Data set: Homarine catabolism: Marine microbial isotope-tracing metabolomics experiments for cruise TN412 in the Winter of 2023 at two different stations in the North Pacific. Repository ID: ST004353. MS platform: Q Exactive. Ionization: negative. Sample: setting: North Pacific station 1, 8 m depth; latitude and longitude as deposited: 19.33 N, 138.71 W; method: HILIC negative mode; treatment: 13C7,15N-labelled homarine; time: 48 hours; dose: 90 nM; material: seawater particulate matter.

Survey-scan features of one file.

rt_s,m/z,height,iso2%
1432,142.040,7.6e4,-
1432,185.046,7.4e4,-
1432,143.035,7.0e4,-
1432,220.084,6.9e4,-
1432,140.034,6.6e4,-
1432,158.046,5.5e4,-
1432,64.018,5.2e4,-
1433,174.067,1.1e5,-
1433,119.035,7.6e4,-
1433,88.039,5.1e4,-
1433,179.046,4.9e4,-
1434,93.028,7.4e4,-
1434,198.052,6.2e4,-
1434,157.061,4.7e4,-
1434,226.902,4.1e4,-
1435,216.089,1.1e5,-
1435,149.054,9.5e4,-
1435,135.038,7.6e4,-
1435,133.059,7.4e4,-
1435,121.003,7.4e4,-
1435,108.039,6.8e4,-
1435,93.020,6.8e4,-
1435,109.014,6.4e4,-
1435,203.093,5.3e4,-
1435,240.950,4.4e4,-
1435,230.105,4.4e4,-
1435,262.908,6.6e4,-
1435,142.061,5.7e4,-
1435,198.078,5.5e4,-
1435,80.024,4.9e4,-
1436,96.019,1.2e5,-
1436,181.073,1.1e5,-
1436,192.077,8.1e4,-
1436,196.072,7.1e4,-
1436,184.062,7.1e4,-
1436,246.100,7.0e4,-
1436,176.082,6.6e4,-
1436,96.044,5.3e4,-
1436,97.011,5.0e4,-
1436,151.014,4.1e4,-
1437,122.024,1.2e5,-
1437,139.014,1.2e5,-
1437,168.077,9.1e4,-
1437,102.055,8.5e4,-
1437,206.068,6.7e4,-
1437,78.918,6.0e4,-
1437,169.051,5.3e4,-
1437,184.072,5.1e4,-
1438,394.851,6.8e4,-
1438,64.018,5.6e4,-
1439,151.025,5.0e4,-
1439,343.892,3.7e4,-
1440,161.082,6.6e4,-
1440,130.014,6.4e4,-
1441,94.004,2.2e5,-
1441,104.024,1.7e5,-
1441,87.019,1.5e5,-
1441,124.014,1.4e5,-
1441,123.038,1.0e5,-
1441,165.030,7.9e4,-
1441,206.057,7.4e4,-
1441,178.073,5.9e4,-
1441,164.065,5.1e4,-
1442,99.008,7.5e4,-
1442,122.043,5.7e4,-
1443,438.866,1.4e5,-
1443,332.901,1.1e5,-
1444,344.878,8.0e4,-
1444,429.860,5.9e4,-
1445,409.866,6.5e4,-
1445,330.890,5.4e4,-
1445,283.637,4.9e4,-
1446,366.885,6.7e4,-
1446,212.132,5.3e4,-
1446,211.277,3.9e4,-
1447,61.115,1.9e5,-
1447,117.018,1.0e5,-
1447,376.879,7.8e4,-
1447,80.916,7.4e4,-
1447,61.005,7.0e4,-
1447,417.856,7.0e4,-
1447,397.860,6.8e4,-
1447,96.996,3.5e4,-
1448,478.858,1.0e5,-
1448,364.874,9.8e4,-
1448,432.857,7.2e4,-
1448,434.843,7.1e4,-
1448,311.892,6.7e4,-
1448,164.082,6.4e4,-
1448,84.021,5.2e4,-
1448,165.066,4.1e4,-
1448,124.065,4.0e4,-
1448,215.057,3.8e4,-
1449,102.019,2.1e5,-
1449,85.040,2.0e5,-
1449,116.034,1.3e5,-
1449,137.054,1.1e5,-
1449,346.889,8.1e4,-
1449,219.088,7.0e4,-
1449,80.013,6.9e4,-
1449,171.041,5.4e4,-
1449,191.093,5.4e4,-
1450,214.081,1.9e5,-
1450,153.066,8.9e4,-
1450,439.864,7.5e4,-
1450,192.041,7.0e4,-
1450,107.037,5.7e4,-
1450,138.038,5.5e4,-
1450,199.170,5.1e4,-
1450,200.057,4.9e4,-
1450,470.838,4.8e4,-
1450,240.950,4.1e4,-
1451,505.835,1.0e5,-
1451,450.842,6.8e4,-
1451,291.895,6.6e4,-
1451,228.070,6.0e4,-
1452,386.881,1.1e5,-
1452,452.853,8.7e4,-
1452,82.960,3.5e4,-
1453,591.803,6.7e4,-
1453,140.965,5.2e4,-
1453,98.966,3.9e4,-
1453,160.964,8.3e4,-
1453,558.816,7.1e4,-
1455,664.782,7.5e4,-
1458,214.080,1.9e5,-
1459,102.019,1.5e5,-
1459,61.036,1.0e5,-
1460,135.030,2.1e5,-
1460,156.942,1.8e5,-
1460,108.056,1.2e5,-
1461,134.985,1.9e5,-
1461,222.915,1.2e5,-
1461,93.045,1.2e5,-
1463,306.922,2.2e5,-
1463,366.885,1.5e5,-
1463,168.961,1.4e5,-
1464,97.003,2.0e5,-
1464,69.016,1.8e5,-
1464,126.019,1.4e5,-
1464,112.984,1.3e5,-
1465,115.039,1.8e5,-
1466,101.035,1.8e5,-
1467,343.896,1.8e5,-
1467,386.881,1.8e5,-
1467,151.062,1.6e5,-
1467,89.023,1.2e5,-
1468,210.059,2.0e5,-
1469,439.863,2.0e5,-
1470,845.727,2.0e5,-
1472,261.918,1.7e5,-
1472,92.049,1.6e5,-
1477,124.015,1.9e5,-
1497,133.051,2.1e5,-
